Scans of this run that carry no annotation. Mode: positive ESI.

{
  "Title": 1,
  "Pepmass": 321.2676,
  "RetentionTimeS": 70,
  "mz": [70.8916, 125.0052, 159.0960, 162.9727, 163.9731, 166.9613, 168.9235, 180.9822, 181.9904, 198.9926, 212.9055, 240.9866, 242.0768, 242.9885, 243.0902, 247.0462, 259.0003, 261.9995, 280.1629, 281.1697, 303.3514, 319.2227],
  "intensity": [51, 61, 55, 999, 125, 50, 50, 572, 49, 59, 53, 555, 63, 83, 62, 63, 72, 50, 64, 59, 51, 83]
}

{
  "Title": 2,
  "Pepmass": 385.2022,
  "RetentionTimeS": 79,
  "mz": [97.1006, 136.9706, 168.9879, 182.8648, 214.9871, 223.1763, 233.0085, 234.1033, 234.2677, 238.9136, 243.0186, 248.9812, 253.1220, 259.0925, 297.0833, 302.0355, 307.2232, 308.2262, 308.9679, 309.1382, 309.2572, 309.7266],
  "intensity": [40, 43, 40, 40, 54, 49, 41, 52, 51, 46, 52, 44, 45, 41, 43, 42, 999, 316, 128, 47, 42, 44]
}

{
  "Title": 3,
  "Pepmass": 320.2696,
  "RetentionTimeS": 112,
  "mz": [84.9621, 121.1034, 133.1084, 141.9558, 151.1099, 155.1057, 162.9734, 164.9693, 176.0466, 180.9835, 181.9875, 182.9831, 187.1489, 198.0442, 198.9946, 209.9824, 240.9529, 240.9913, 241.9848, 242.0445, 242.9850, 258.0001],
  "intensity": [69, 102, 64, 65, 64, 62, 999, 161, 75, 305, 70, 97, 67, 70, 62, 77, 85, 405, 73, 78, 70, 64]
}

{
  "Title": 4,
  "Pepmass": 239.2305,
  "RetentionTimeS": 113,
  "mz": [85.9203, 107.0930, 123.8915, 133.1091, 134.9767, 157.0148, 162.9727, 163.9637, 170.0607, 180.1065, 180.9514, 180.9838, 184.1316, 185.0914, 195.1048, 200.1131, 201.1057, 207.1682, 208.1900, 210.1118, 211.1100, 214.0880],
  "intensity": [96, 96, 127, 108, 146, 92, 999, 98, 94, 104, 94, 362, 96, 98, 133, 96, 329, 137, 106, 312, 133, 110]
}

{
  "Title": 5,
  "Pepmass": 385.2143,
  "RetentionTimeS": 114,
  "mz": [136.9742, 153.9581, 182.0209, 186.8987, 200.2373, 207.8858, 214.9890, 231.2615, 248.8981, 248.9688, 258.0993, 279.1062, 305.0981, 305.2426, 306.1242, 307.2236, 307.8896, 308.2268, 308.9727, 309.2310, 366.1625, 383.1949],
  "intensity": [73, 45, 47, 45, 40, 46, 40, 52, 42, 42, 53, 56, 46, 51, 47, 999, 41, 187, 74, 44, 45, 43]
}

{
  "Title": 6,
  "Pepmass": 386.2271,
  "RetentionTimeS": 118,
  "mz": [136.9740, 143.0037, 155.0171, 204.0968, 211.1120, 215.7543, 230.9627, 232.9902, 293.1139, 305.3007, 307.1915, 307.2251, 307.8440, 308.0849, 308.2251, 308.9746, 309.2281, 318.8718, 326.9872, 352.8690, 366.1713, 368.2455],
  "intensity": [171, 88, 72, 75, 86, 67, 108, 71, 97, 77, 61, 999, 63, 75, 492, 116, 96, 69, 69, 74, 78, 61]
}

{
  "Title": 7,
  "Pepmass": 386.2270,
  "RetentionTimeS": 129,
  "mz": [55.9556, 134.9804, 136.9757, 154.8596, 154.9884, 174.8940, 182.1086, 202.0255, 203.0195, 207.9768, 214.9874, 231.9088, 249.9707, 298.2206, 307.2232, 308.1080, 308.2294, 308.9759, 309.2328, 323.1949, 326.9870, 353.1443],
  "intensity": [57, 59, 117, 76, 61, 69, 64, 86, 68, 64, 62, 57, 75, 71, 999, 66, 300, 85, 82, 76, 96, 59]
}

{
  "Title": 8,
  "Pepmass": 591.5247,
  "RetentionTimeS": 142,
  "mz": [147.0031, 251.1289, 260.0322, 293.2036, 307.2230, 307.2867, 308.1768, 308.2258, 308.2663, 309.2284, 323.2045, 330.8942, 337.1088, 387.1512, 439.8788, 448.1047, 465.1627, 489.7650, 496.9867],
  "intensity": [55, 89, 85, 71, 999, 63, 108, 401, 96, 60, 67, 63, 63, 64, 60, 66, 56, 77, 67]
}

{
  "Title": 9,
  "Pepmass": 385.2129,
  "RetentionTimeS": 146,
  "mz": [100.9990, 136.9752, 154.9849, 169.0094, 174.9007, 187.0897, 203.0975, 214.9849, 225.2501, 263.1110, 266.9138, 266.9788, 298.9887, 304.0816, 306.2541, 307.2258, 308.2237, 308.9846, 309.2449, 310.1489, 337.1442, 351.1331],
  "intensity": [46, 139, 43, 71, 43, 44, 49, 47, 51, 41, 45, 73, 47, 45, 42, 999, 153, 51, 47, 52, 43, 51]
}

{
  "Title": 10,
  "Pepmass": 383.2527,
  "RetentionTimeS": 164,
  "mz": [70.8809, 114.1551, 136.9792, 156.0560, 175.0762, 184.0692, 187.0751, 188.0752, 223.0979, 244.0573, 253.1076, 301.8116, 301.9645, 307.2213, 307.2636, 308.2275, 308.9675, 309.0591, 332.1303, 351.1349, 366.2075, 381.1883],
  "intensity": [83, 92, 90, 90, 111, 112, 77, 88, 88, 78, 88, 97, 82, 999, 77, 279, 117, 87, 78, 77, 83, 104]
}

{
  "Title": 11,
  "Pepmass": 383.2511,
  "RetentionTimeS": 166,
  "mz": [127.0157, 151.9473, 171.1180, 179.0423, 215.1048, 223.0932, 249.0970, 251.1267, 305.2122, 305.2435, 307.1445, 307.2240, 308.1497, 308.2244, 308.2614, 337.1606, 342.2435, 345.1688, 345.7346, 347.1790, 381.1353, 381.1855],
  "intensity": [69, 69, 81, 75, 82, 125, 75, 96, 73, 73, 78, 999, 76, 218, 79, 73, 69, 70, 88, 111, 79, 190]
}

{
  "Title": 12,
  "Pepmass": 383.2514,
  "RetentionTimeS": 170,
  "mz": [123.0378, 153.9677, 161.0948, 167.0663, 177.1279, 189.0945, 192.0777, 223.0968, 233.1185, 234.1294, 241.0855, 247.1257, 251.1282, 257.1567, 278.1458, 290.1528, 307.2230, 308.2292, 311.1258, 314.1409, 337.1639, 381.1880],
  "intensity": [118, 125, 123, 167, 123, 132, 145, 179, 115, 118, 120, 118, 118, 130, 123, 120, 999, 231, 142, 118, 162, 344]
}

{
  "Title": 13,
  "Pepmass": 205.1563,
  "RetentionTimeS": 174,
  "mz": [53.9899, 107.0845, 108.0607, 121.0397, 123.0687, 123.1217, 126.9753, 142.0433, 146.0119, 148.0894, 151.1082, 157.0793, 158.1009, 162.9739, 163.1570, 164.0809, 175.0498, 178.1201, 180.1091, 182.0957, 189.1223, 193.0937],
  "intensity": [276, 276, 287, 276, 327, 362, 345, 287, 287, 333, 276, 293, 293, 580, 304, 276, 304, 999, 362, 356, 345, 304]
}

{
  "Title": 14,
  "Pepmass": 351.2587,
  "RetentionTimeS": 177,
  "mz": [121.0682, 133.0989, 137.0627, 141.9888, 157.1093, 173.1360, 177.0934, 199.1122, 211.1312, 233.1136, 243.1443, 273.0983, 273.1461, 285.1873, 285.2624, 291.1111, 291.1569, 297.1322, 315.1958, 349.1022, 349.1611, 349.1982],
  "intensity": [200, 193, 160, 140, 147, 150, 134, 231, 155, 190, 167, 152, 292, 190, 173, 173, 155, 142, 157, 140, 140, 999]
}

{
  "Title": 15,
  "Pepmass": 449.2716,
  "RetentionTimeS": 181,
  "mz": [213.0887, 257.1176, 273.1096, 285.1436, 297.1471, 325.1445, 339.1621, 341.1720, 346.1678, 355.1870, 356.1942, 357.1668, 369.1940, 373.1984, 375.1721, 375.2195, 389.1927, 390.1888, 399.1802, 412.2855, 417.1878, 418.1902],
  "intensity": [139, 101, 149, 102, 194, 119, 153, 175, 114, 160, 102, 298, 129, 207, 106, 105, 367, 162, 129, 192, 999, 240]
}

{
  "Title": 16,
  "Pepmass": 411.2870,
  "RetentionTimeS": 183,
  "mz": [105.0721, 141.0887, 160.0685, 173.1333, 177.0887, 193.0877, 194.1227, 205.1175, 249.1441, 277.1440, 279.1739, 306.1792, 307.1818, 318.1816, 321.0625, 331.2523, 335.2525, 365.1979, 366.1939, 375.2218, 393.2112, 409.2229],
  "intensity": [186, 178, 166, 164, 250, 166, 166, 201, 175, 235, 201, 204, 192, 181, 184, 195, 186, 393, 387, 218, 218, 999]
}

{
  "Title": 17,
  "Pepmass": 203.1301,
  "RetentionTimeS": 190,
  "mz": [117.0692, 122.0540, 140.0625, 143.0881, 144.0537, 145.1008, 148.0792, 150.9507, 159.0374, 162.0958, 162.9731, 165.0835, 174.0560, 174.0858, 175.0580, 175.1019, 178.0803, 180.1083, 180.9802, 183.0865, 184.0889, 201.0817],
  "intensity": [730, 417, 425, 403, 425, 574, 410, 820, 425, 410, 902, 403, 835, 447, 522, 403, 417, 455, 999, 716, 432, 440]
}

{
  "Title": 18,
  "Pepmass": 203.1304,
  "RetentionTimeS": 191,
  "mz": [65.0342, 117.0683, 134.0503, 145.0774, 145.0947, 158.9769, 160.0827, 162.9757, 163.9832, 164.0826, 167.0345, 173.0722, 174.0534, 175.0599, 175.0846, 178.0884, 179.0866, 180.1090, 181.0544, 184.1842, 199.0662, 201.1274],
  "intensity": [275, 313, 379, 308, 313, 291, 275, 549, 297, 297, 412, 286, 999, 324, 362, 510, 318, 719, 428, 297, 286, 384]
}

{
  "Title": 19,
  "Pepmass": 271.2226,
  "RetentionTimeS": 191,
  "mz": [69.9355, 95.0829, 97.0990, 109.0997, 109.1176, 123.1188, 141.1263, 152.0544, 152.1084, 153.0965, 153.9174, 172.0632, 189.1618, 189.2084, 205.1221, 207.1723, 208.1755, 209.0017, 215.1416, 223.1324, 227.1479, 242.1078],
  "intensity": [398, 414, 479, 414, 430, 764, 414, 398, 495, 430, 422, 422, 999, 463, 707, 934, 617, 495, 471, 536, 422, 406]
}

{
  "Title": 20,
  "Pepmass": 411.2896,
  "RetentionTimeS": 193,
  "mz": [177.0870, 193.0858, 229.0746, 235.1255, 243.0932, 249.1459, 250.1530, 253.0523, 277.1378, 279.1560, 282.1639, 295.1512, 318.1792, 325.1351, 335.1907, 363.1810, 365.1935, 366.1961, 376.2138, 393.2199, 397.4391, 409.2222],
  "intensity": [44, 53, 47, 59, 38, 154, 46, 45, 45, 57, 36, 46, 47, 58, 43, 62, 999, 254, 40, 59, 40, 123]
}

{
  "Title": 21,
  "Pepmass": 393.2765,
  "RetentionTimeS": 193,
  "mz": [145.0989, 149.0223, 149.1364, 197.0974, 199.1138, 207.0999, 223.1174, 231.1070, 249.1466, 261.1442, 279.2469, 287.1630, 288.1637, 299.2146, 309.1701, 310.1609, 339.1977, 357.2016, 359.1827, 360.1949, 375.2168, 391.2105],
  "intensity": [97, 103, 96, 81, 74, 118, 76, 117, 122, 106, 74, 160, 76, 88, 332, 99, 85, 106, 329, 221, 92, 999]
}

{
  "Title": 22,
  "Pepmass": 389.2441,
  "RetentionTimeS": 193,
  "mz": [120.1017, 131.0539, 159.0822, 171.0441, 176.9864, 177.1268, 181.1266, 216.1466, 237.1058, 237.1303, 259.1247, 269.1520, 278.1471, 287.1577, 302.1694, 304.1732, 331.1874, 332.1921, 357.1671, 357.2144, 359.1823, 373.1891],
  "intensity": [293, 288, 304, 309, 340, 304, 324, 293, 283, 324, 427, 283, 299, 999, 278, 520, 299, 376, 582, 324, 463, 376]
}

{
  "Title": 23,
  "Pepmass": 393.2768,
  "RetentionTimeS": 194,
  "mz": [109.0676, 171.0765, 188.1178, 207.0983, 218.1198, 233.1213, 278.1540, 281.1454, 287.1603, 295.9927, 309.1651, 310.1700, 319.1525, 322.2704, 328.1550, 329.2237, 333.2061, 345.1503, 357.2024, 359.1849, 365.1665, 391.2102],
  "intensity": [121, 117, 121, 329, 121, 150, 121, 130, 215, 115, 193, 230, 139, 126, 124, 126, 193, 160, 176, 197, 193, 999]
}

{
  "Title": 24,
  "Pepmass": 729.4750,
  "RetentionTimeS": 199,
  "mz": [95.0857, 108.0556, 207.0984, 217.1182, 227.0631, 229.0827, 230.0846, 234.1637, 241.0492, 248.0532, 283.0795, 283.1299, 327.1096, 331.1876, 345.1324, 355.1851, 365.1944, 387.1762, 388.1781, 389.1873, 391.2090, 726.3641],
  "intensity": [111, 102, 383, 119, 144, 519, 106, 102, 104, 104, 108, 180, 135, 135, 144, 140, 688, 999, 401, 129, 411, 115]
}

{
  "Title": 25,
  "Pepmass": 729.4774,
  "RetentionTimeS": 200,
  "mz": [125.0600, 207.0980, 217.0765, 225.0767, 229.0792, 230.0869, 239.0567, 283.1307, 331.0730, 335.1803, 341.1316, 353.1748, 364.1481, 365.1926, 366.1883, 375.2198, 377.2273, 387.1744, 388.1753, 389.1911, 391.2054, 405.1850],
  "intensity": [74, 189, 85, 96, 293, 148, 95, 169, 71, 114, 118, 95, 127, 306, 130, 81, 88, 999, 245, 139, 222, 80]
}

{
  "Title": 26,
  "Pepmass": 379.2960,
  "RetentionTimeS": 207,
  "mz": [113.0598, 158.1097, 161.8039, 171.0880, 177.0867, 181.0600, 182.9921, 193.0950, 207.0972, 213.1320, 223.1704, 229.1158, 236.1381, 253.0676, 253.1024, 269.1051, 272.1761, 304.1470, 305.0901, 343.2247, 376.2370, 377.2289],
  "intensity": [102, 96, 117, 123, 156, 110, 98, 202, 141, 121, 108, 119, 171, 156, 145, 124, 106, 106, 108, 124, 108, 999]
}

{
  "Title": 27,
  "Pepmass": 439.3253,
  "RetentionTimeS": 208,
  "mz": [70.9844, 207.0905, 223.0567, 227.0818, 236.2028, 251.1819, 261.1480, 263.1592, 279.1557, 280.1597, 289.1858, 305.1839, 308.1959, 323.1876, 348.1266, 359.2158, 363.1448, 383.1636, 393.2256, 394.2257, 403.2457, 421.2531],
  "intensity": [95, 94, 137, 97, 94, 103, 157, 187, 990, 153, 99, 124, 243, 97, 104, 826, 103, 112, 999, 214, 95, 200]
}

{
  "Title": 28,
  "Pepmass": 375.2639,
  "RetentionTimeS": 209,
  "mz": [107.1045, 109.0676, 111.1136, 131.0425, 147.0757, 149.0975, 151.0378, 159.1151, 176.1139, 183.1190, 190.8127, 208.9181, 211.0634, 261.1558, 287.1294, 293.0628, 313.1838, 315.1235, 321.1802, 343.2191, 370.1338, 373.1954],
  "intensity": [541, 599, 588, 552, 564, 599, 694, 564, 552, 717, 753, 599, 741, 611, 999, 564, 611, 576, 741, 623, 753, 905]
}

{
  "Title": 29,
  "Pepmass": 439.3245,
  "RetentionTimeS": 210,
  "mz": [126.0615, 137.0968, 205.1078, 223.0655, 223.1340, 263.1566, 279.1547, 280.1571, 307.1817, 308.1947, 309.1973, 323.1820, 337.1967, 357.2054, 359.2219, 363.1483, 376.2186, 377.2274, 382.2259, 393.2243, 394.2284, 403.2394],
  "intensity": [126, 109, 130, 128, 157, 122, 612, 165, 257, 523, 179, 225, 264, 122, 276, 119, 111, 189, 136, 999, 455, 161]
}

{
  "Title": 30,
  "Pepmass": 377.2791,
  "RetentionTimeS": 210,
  "mz": [105.0674, 115.9558, 132.0901, 138.0490, 143.0831, 157.1006, 167.0396, 183.0841, 193.0788, 201.1631, 229.1194, 233.1136, 236.1378, 249.1685, 257.1233, 293.0834, 296.1846, 301.1120, 313.1700, 322.8673, 359.2177, 375.2143],
  "intensity": [266, 266, 288, 310, 288, 440, 277, 277, 554, 277, 266, 266, 462, 266, 282, 266, 261, 272, 255, 272, 380, 999]
}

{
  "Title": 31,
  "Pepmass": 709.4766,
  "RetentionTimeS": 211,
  "mz": [148.0862, 185.0331, 207.1028, 211.0651, 223.0610, 229.0789, 242.0861, 247.1331, 313.1770, 319.1534, 331.1938, 347.1823, 349.1683, 363.1534, 365.1919, 366.1974, 367.2022, 375.6631, 377.1886, 377.2355, 378.2337, 384.1876],
  "intensity": [80, 71, 162, 113, 115, 107, 78, 174, 78, 80, 103, 107, 89, 88, 999, 269, 80, 101, 70, 158, 176, 74]
}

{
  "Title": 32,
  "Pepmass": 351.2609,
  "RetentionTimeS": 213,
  "mz": [163.1171, 177.0897, 193.1009, 204.1123, 207.0990, 208.1001, 221.1148, 222.1207, 223.1285, 233.1469, 237.1763, 247.1305, 262.1923, 263.1253, 264.1266, 273.1833, 275.2029, 310.7064, 317.2111, 331.1846, 333.2047, 349.1977],
  "intensity": [81, 82, 48, 91, 999, 102, 93, 382, 100, 52, 77, 67, 50, 209, 74, 62, 55, 51, 60, 66, 146, 133]
}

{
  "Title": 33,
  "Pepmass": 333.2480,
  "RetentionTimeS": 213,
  "mz": [107.0489, 119.0890, 134.9572, 142.0778, 153.0645, 155.1145, 157.1033, 161.0559, 165.0908, 173.1021, 177.1321, 189.0988, 211.1097, 252.0373, 253.1555, 263.1856, 285.0961, 289.1798, 291.1959, 317.2036, 331.1879, 331.2646],
  "intensity": [442, 471, 490, 461, 490, 423, 480, 432, 567, 538, 471, 490, 452, 480, 519, 452, 423, 471, 500, 874, 653, 999]
}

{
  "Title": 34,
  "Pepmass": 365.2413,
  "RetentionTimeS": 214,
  "mz": [135.0798, 165.0855, 195.0989, 196.1015, 205.0848, 207.0991, 208.1028, 221.1143, 222.1204, 235.1271, 247.1308, 257.1095, 261.1078, 261.1487, 277.1053, 279.1224, 301.1410, 319.1501, 331.1877, 332.1925, 333.2010, 363.1727],
  "intensity": [125, 125, 159, 108, 197, 999, 107, 351, 103, 121, 755, 128, 111, 171, 175, 366, 113, 243, 690, 151, 451, 112]
}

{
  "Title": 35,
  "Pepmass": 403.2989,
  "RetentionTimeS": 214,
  "mz": [122.0965, 135.1168, 144.0917, 153.0276, 161.0206, 213.0164, 220.9827, 229.0743, 243.0313, 257.1553, 274.0775, 276.0906, 289.1082, 304.1478, 316.1384, 324.1916, 325.1812, 331.1936, 335.0576, 373.1837, 382.1701, 401.2308],
  "intensity": [757, 666, 772, 742, 787, 727, 802, 666, 742, 666, 833, 893, 666, 696, 909, 666, 651, 696, 742, 833, 787, 999]
}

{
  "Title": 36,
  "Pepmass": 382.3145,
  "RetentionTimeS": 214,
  "mz": [109.1009, 137.0992, 211.0606, 219.1438, 229.1044, 241.0723, 242.1047, 251.1001, 253.1189, 263.1340, 272.1703, 305.2523, 307.2250, 307.2754, 315.7034, 336.2295, 339.1859, 341.2302, 346.2176, 363.1642, 380.2184, 380.2650],
  "intensity": [261, 358, 443, 284, 261, 261, 278, 261, 261, 272, 295, 272, 999, 261, 318, 312, 329, 301, 295, 301, 261, 352]
}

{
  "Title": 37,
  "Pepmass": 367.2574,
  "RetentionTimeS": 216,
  "mz": [135.0766, 165.0517, 195.0987, 205.1202, 206.1269, 207.0991, 208.1017, 219.1351, 221.1146, 221.1440, 222.1176, 247.1320, 261.1064, 261.1443, 279.1209, 319.1497, 331.1881, 333.2048, 334.2077, 347.1912, 347.2253, 365.1947],
  "intensity": [101, 72, 118, 104, 125, 999, 143, 84, 329, 68, 62, 192, 71, 72, 145, 132, 99, 460, 113, 62, 63, 119]
}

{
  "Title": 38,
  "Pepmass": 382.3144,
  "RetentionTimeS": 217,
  "mz": [110.9733, 137.0667, 173.1404, 177.1270, 181.0626, 192.1153, 207.0619, 209.0220, 236.1390, 239.1111, 241.0766, 257.1028, 267.8971, 289.0881, 295.0594, 296.9319, 307.2233, 307.2582, 317.2186, 325.2137, 380.2154, 380.2447],
  "intensity": [163, 174, 189, 201, 163, 155, 170, 212, 155, 155, 155, 197, 159, 185, 182, 159, 999, 155, 189, 155, 155, 325]
}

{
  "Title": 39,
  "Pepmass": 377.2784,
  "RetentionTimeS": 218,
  "mz": [133.0618, 163.0420, 187.0744, 191.0677, 195.1111, 211.0610, 212.0855, 221.1310, 226.1597, 235.1284, 236.9286, 246.1205, 272.1838, 273.1024, 287.1220, 288.1992, 289.1756, 290.1890, 309.1738, 339.1938, 339.9895, 375.2112],
  "intensity": [387, 275, 234, 567, 230, 230, 275, 243, 252, 819, 243, 626, 238, 248, 999, 234, 243, 666, 238, 238, 248, 549]
}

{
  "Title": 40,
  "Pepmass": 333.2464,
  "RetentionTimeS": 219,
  "mz": [101.9522, 110.1031, 113.0941, 122.0264, 149.0987, 151.0773, 164.1134, 167.0836, 179.8893, 179.9656, 181.1002, 191.1129, 201.1240, 205.1566, 228.0578, 237.1186, 265.1621, 267.0934, 290.2296, 295.1621, 299.2097, 331.1867],
  "intensity": [500, 432, 423, 415, 398, 610, 406, 415, 449, 415, 449, 398, 423, 466, 449, 482, 406, 406, 432, 423, 423, 999]
}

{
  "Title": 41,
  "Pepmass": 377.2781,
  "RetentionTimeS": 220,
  "mz": [107.0864, 122.9868, 151.0344, 163.0754, 191.0656, 199.0641, 205.0858, 209.1325, 228.1094, 235.1322, 235.1683, 236.1346, 245.0495, 246.1196, 247.1227, 257.1064, 259.1255, 287.1260, 290.1858, 331.1803, 359.2182, 375.2122],
  "intensity": [231, 185, 274, 199, 999, 284, 188, 196, 363, 554, 192, 235, 188, 657, 405, 196, 224, 409, 487, 231, 181, 459]
}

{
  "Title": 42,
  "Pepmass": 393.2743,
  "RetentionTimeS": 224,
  "mz": [135.0405, 163.1096, 179.1020, 180.1061, 191.0662, 193.0815, 211.0646, 235.1284, 237.1407, 246.1197, 247.1310, 249.1454, 250.1507, 279.1553, 289.1771, 291.1537, 305.1700, 306.1797, 347.1797, 348.1864, 375.2148, 391.2095],
  "intensity": [124, 123, 120, 121, 280, 198, 118, 999, 126, 130, 131, 323, 909, 204, 146, 130, 248, 391, 368, 143, 213, 408]
}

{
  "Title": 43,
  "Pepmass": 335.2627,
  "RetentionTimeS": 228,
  "mz": [105.0782, 131.0827, 133.0668, 133.1002, 157.0992, 165.1304, 171.1127, 179.9610, 197.9766, 201.1670, 219.1362, 243.1745, 257.9773, 289.1863, 291.1996, 301.2149, 315.1942, 316.1989, 317.2125, 318.2186, 319.2236, 333.2042],
  "intensity": [308, 223, 426, 356, 281, 263, 353, 223, 232, 269, 480, 329, 269, 229, 405, 269, 450, 241, 999, 263, 214, 709]
}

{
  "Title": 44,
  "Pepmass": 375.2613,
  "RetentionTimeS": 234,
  "mz": [147.0768, 151.0358, 152.0406, 161.1378, 188.0827, 232.1434, 235.1309, 247.0950, 250.1609, 259.1671, 279.1523, 285.0858, 286.1572, 288.1653, 290.1936, 307.2161, 314.1904, 339.1926, 354.0345, 358.2016, 359.2188, 373.1976],
  "intensity": [604, 838, 459, 443, 999, 548, 532, 910, 443, 645, 443, 540, 435, 483, 451, 620, 467, 524, 459, 629, 572, 798]
}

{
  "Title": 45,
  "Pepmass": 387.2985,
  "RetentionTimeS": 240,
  "mz": [109.0642, 111.0850, 139.0327, 170.9959, 191.0698, 199.0721, 199.1012, 203.1108, 227.0984, 228.1491, 231.1007, 235.0683, 287.1597, 303.1200, 307.2230, 308.2308, 327.2331, 339.2028, 356.9948, 357.2042, 362.2321, 368.1219],
  "intensity": [94, 120, 113, 100, 250, 143, 100, 101, 96, 92, 152, 96, 263, 360, 999, 163, 276, 96, 94, 223, 94, 103]
}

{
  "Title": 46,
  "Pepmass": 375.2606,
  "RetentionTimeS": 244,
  "mz": [117.0829, 123.1219, 191.0681, 194.0825, 205.0866, 229.1904, 235.0899, 244.1061, 245.0691, 246.1637, 249.1415, 285.1067, 286.1104, 288.1663, 293.1334, 293.2086, 295.1819, 305.1724, 307.1242, 329.1736, 333.7539, 373.1968],
  "intensity": [703, 692, 780, 637, 911, 659, 582, 801, 637, 593, 604, 900, 714, 790, 615, 780, 911, 889, 593, 999, 637, 703]
}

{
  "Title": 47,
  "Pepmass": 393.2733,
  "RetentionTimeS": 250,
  "mz": [97.0977, 151.0356, 205.0816, 206.0851, 207.1053, 224.1368, 235.1245, 245.1096, 249.1448, 250.1542, 261.1478, 263.0945, 275.1598, 287.1640, 323.1825, 324.1875, 337.1759, 347.1812, 357.2161, 359.2164, 375.2132, 391.2074],
  "intensity": [154, 256, 361, 177, 172, 166, 251, 207, 999, 430, 177, 179, 174, 341, 487, 174, 233, 456, 210, 195, 192, 512]
}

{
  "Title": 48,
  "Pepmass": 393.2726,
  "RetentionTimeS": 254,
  "mz": [149.0588, 159.0424, 191.0640, 205.0851, 233.1061, 235.1265, 247.1284, 249.1463, 250.1508, 261.1456, 263.0911, 279.1560, 287.1593, 293.2107, 309.1763, 321.1786, 323.1845, 345.1620, 347.1830, 357.2014, 373.1947, 391.2077],
  "intensity": [214, 172, 522, 188, 212, 512, 277, 249, 218, 449, 237, 218, 267, 192, 279, 172, 233, 206, 431, 303, 200, 999]
}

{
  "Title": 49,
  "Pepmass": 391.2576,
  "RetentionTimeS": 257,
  "mz": [151.0338, 191.0643, 193.0816, 193.1244, 235.1297, 245.0752, 249.1465, 250.1525, 261.1436, 262.1517, 263.0900, 265.1011, 275.1661, 279.1557, 287.1567, 293.2059, 304.1606, 345.1687, 346.1672, 347.1850, 357.2034, 389.2456],
  "intensity": [187, 167, 165, 226, 702, 265, 230, 460, 321, 222, 250, 232, 276, 289, 217, 165, 209, 999, 198, 209, 222, 193]
}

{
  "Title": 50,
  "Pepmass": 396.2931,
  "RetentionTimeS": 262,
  "mz": [125.0193, 131.0870, 161.1332, 175.1031, 179.1414, 209.1093, 211.0915, 213.1431, 223.0999, 232.9716, 247.1327, 249.1460, 272.1071, 279.1697, 281.1480, 291.1650, 291.2161, 309.1700, 358.6894, 377.2354, 394.2271, 394.2541],
  "intensity": [285, 362, 296, 329, 318, 280, 632, 296, 329, 280, 285, 313, 280, 291, 291, 434, 285, 999, 324, 302, 373, 362]
}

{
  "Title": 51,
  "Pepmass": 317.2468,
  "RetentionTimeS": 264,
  "mz": [82.9007, 127.1106, 147.1136, 155.1063, 161.1360, 190.8507, 197.1080, 204.1793, 215.1410, 247.1426, 259.2074, 263.0562, 277.2122, 279.0540, 279.8922, 290.2187, 299.2003, 300.1976, 301.2155, 302.2247, 315.1891, 315.2248],
  "intensity": [184, 151, 160, 157, 184, 142, 148, 148, 154, 172, 136, 142, 223, 163, 145, 163, 586, 154, 238, 229, 999, 613]
}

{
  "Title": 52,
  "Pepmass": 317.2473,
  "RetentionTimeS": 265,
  "mz": [105.0728, 107.0832, 111.0436, 111.0793, 116.0236, 121.0974, 145.0647, 150.0972, 183.1186, 217.1128, 225.0473, 228.1082, 233.1910, 235.1366, 239.1568, 253.1632, 273.1862, 286.2800, 287.2976, 299.1985, 300.2064, 315.2261],
  "intensity": [220, 216, 212, 196, 240, 192, 204, 212, 216, 277, 249, 208, 224, 200, 216, 196, 664, 200, 200, 999, 461, 681]
}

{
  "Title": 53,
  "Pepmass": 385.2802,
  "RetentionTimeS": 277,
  "mz": [97.0687, 136.0868, 145.1058, 159.1153, 175.1035, 237.1056, 273.0703, 275.0533, 307.2224, 307.3068, 308.2268, 309.2020, 322.0849, 325.1669, 325.2161, 331.2155, 343.1259, 361.0683, 367.2118, 369.2048, 383.2200, 383.2799],
  "intensity": [181, 158, 174, 148, 171, 151, 144, 161, 999, 191, 329, 463, 148, 144, 416, 168, 285, 164, 171, 148, 191, 271]
}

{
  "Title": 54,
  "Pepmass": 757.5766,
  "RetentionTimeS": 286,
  "mz": [159.1218, 219.1669, 301.1846, 325.2199, 326.2251, 331.1891, 343.2346, 360.2181, 361.2492, 362.2399, 375.2093, 377.2293, 378.2321, 385.2351, 386.2389, 401.2348, 403.2443, 404.2461, 418.2370, 477.1420, 495.2037, 559.9951],
  "intensity": [85, 87, 87, 121, 85, 451, 112, 100, 143, 92, 212, 999, 194, 203, 175, 100, 915, 116, 87, 89, 87, 87]
}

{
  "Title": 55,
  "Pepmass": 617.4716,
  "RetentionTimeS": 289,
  "mz": [145.0209, 149.0922, 188.0775, 206.1239, 207.0992, 217.0836, 246.1583, 285.1400, 287.1605, 307.2221, 309.2022, 310.2064, 315.1920, 316.1971, 325.1702, 331.1841, 332.1833, 333.2026, 334.2068, 335.2084, 347.1798, 361.2311],
  "intensity": [74, 75, 75, 84, 164, 77, 169, 59, 196, 94, 541, 129, 102, 108, 61, 379, 97, 999, 82, 68, 69, 65]
}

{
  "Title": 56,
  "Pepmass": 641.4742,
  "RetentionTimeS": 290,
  "mz": [193.0563, 207.0976, 229.0873, 238.1117, 246.1598, 263.1275, 287.1637, 291.1961, 305.1760, 310.1493, 313.1749, 315.1942, 317.1052, 319.1138, 331.1854, 333.2028, 334.2096, 337.1798, 355.1837, 356.1875, 409.0672, 573.2953],
  "intensity": [113, 242, 99, 113, 165, 139, 145, 131, 113, 170, 107, 172, 107, 107, 438, 999, 305, 131, 323, 133, 101, 103]
}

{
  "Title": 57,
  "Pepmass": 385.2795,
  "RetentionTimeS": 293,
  "mz": [107.0833, 137.0637, 159.1195, 193.0565, 207.0973, 229.0772, 230.0751, 233.1852, 275.1725, 291.2001, 303.1115, 307.1582, 307.2231, 309.0118, 309.2034, 309.2487, 310.2079, 325.2177, 326.1728, 326.2519, 327.2266, 329.1876],
  "intensity": [82, 73, 83, 67, 506, 129, 75, 93, 90, 114, 78, 132, 560, 70, 999, 73, 181, 77, 70, 67, 69, 73]
}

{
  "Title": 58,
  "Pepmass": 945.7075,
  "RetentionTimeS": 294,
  "mz": [211.0634, 223.0655, 241.0738, 247.0817, 251.0898, 269.1088, 291.1266, 309.1378, 325.1319, 325.1643, 331.1577, 349.1687, 350.1724, 367.1798, 368.1805, 503.2691, 504.2662, 519.2980, 599.3575, 617.3648, 659.3810, 663.3866],
  "intensity": [251, 137, 187, 115, 188, 168, 215, 189, 141, 125, 999, 931, 183, 285, 118, 206, 129, 129, 169, 223, 148, 165]
}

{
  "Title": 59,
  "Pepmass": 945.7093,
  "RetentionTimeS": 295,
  "mz": [211.0639, 229.0740, 241.0752, 251.0933, 269.1062, 287.1182, 291.1303, 307.1573, 309.1342, 325.1356, 325.1678, 331.1585, 332.1614, 349.1669, 350.1706, 355.1838, 367.1799, 423.1999, 503.2672, 635.3866, 641.3618, 943.9988],
  "intensity": [250, 323, 219, 133, 324, 212, 214, 138, 128, 162, 322, 741, 142, 999, 188, 142, 154, 237, 165, 197, 233, 135]
}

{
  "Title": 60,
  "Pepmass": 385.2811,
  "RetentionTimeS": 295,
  "mz": [119.0806, 134.1027, 147.0825, 161.1388, 191.1150, 207.0995, 208.0992, 211.0641, 227.0039, 272.2427, 283.2014, 291.1887, 297.1240, 307.2233, 308.1637, 309.2014, 309.2593, 310.2094, 322.1853, 353.2249, 383.1711, 383.2765],
  "intensity": [55, 50, 50, 67, 61, 367, 61, 50, 50, 61, 53, 46, 54, 197, 46, 999, 47, 201, 57, 54, 73, 50]
}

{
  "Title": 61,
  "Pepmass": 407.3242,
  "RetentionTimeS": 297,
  "mz": [123.0011, 206.1358, 218.7431, 229.0735, 247.1291, 250.1361, 251.0969, 260.0991, 307.1640, 307.2281, 308.2321, 309.2051, 310.2027, 315.1898, 325.1701, 329.2405, 330.2532, 333.2010, 350.1277, 367.1816, 379.0460, 405.2630],
  "intensity": [314, 271, 287, 404, 404, 282, 282, 260, 547, 287, 255, 382, 319, 361, 361, 765, 287, 999, 266, 260, 319, 276]
}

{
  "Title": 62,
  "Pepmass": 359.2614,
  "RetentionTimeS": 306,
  "mz": [109.1044, 129.0158, 133.0977, 143.0707, 143.0877, 161.0959, 201.1319, 213.1208, 223.1264, 248.1796, 256.1799, 261.0918, 275.1583, 276.1603, 279.1556, 283.2249, 284.0660, 293.2051, 310.0153, 357.1514, 357.2041, 357.2890],
  "intensity": [479, 469, 439, 500, 460, 439, 539, 439, 450, 629, 489, 450, 999, 469, 549, 460, 460, 439, 479, 560, 639, 639]
}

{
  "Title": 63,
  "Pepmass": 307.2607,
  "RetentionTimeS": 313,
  "mz": [62.9911, 107.0784, 121.0320, 123.1149, 125.1379, 135.1187, 149.0920, 177.1209, 179.0864, 179.1424, 181.1614, 187.1502, 207.0993, 211.1185, 224.2068, 243.2094, 261.2204, 280.9594, 284.0730, 294.7011, 305.1568, 307.2603],
  "intensity": [129, 161, 146, 200, 136, 136, 220, 267, 129, 129, 133, 148, 999, 133, 146, 272, 289, 131, 138, 151, 423, 425]
}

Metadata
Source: Cyanobacteria
MS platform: maXis
Preparation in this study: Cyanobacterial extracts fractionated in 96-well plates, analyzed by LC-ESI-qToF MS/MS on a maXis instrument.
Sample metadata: method: LC-ESI-qToF MS/MS, maXis
Title: Cyanobacteria
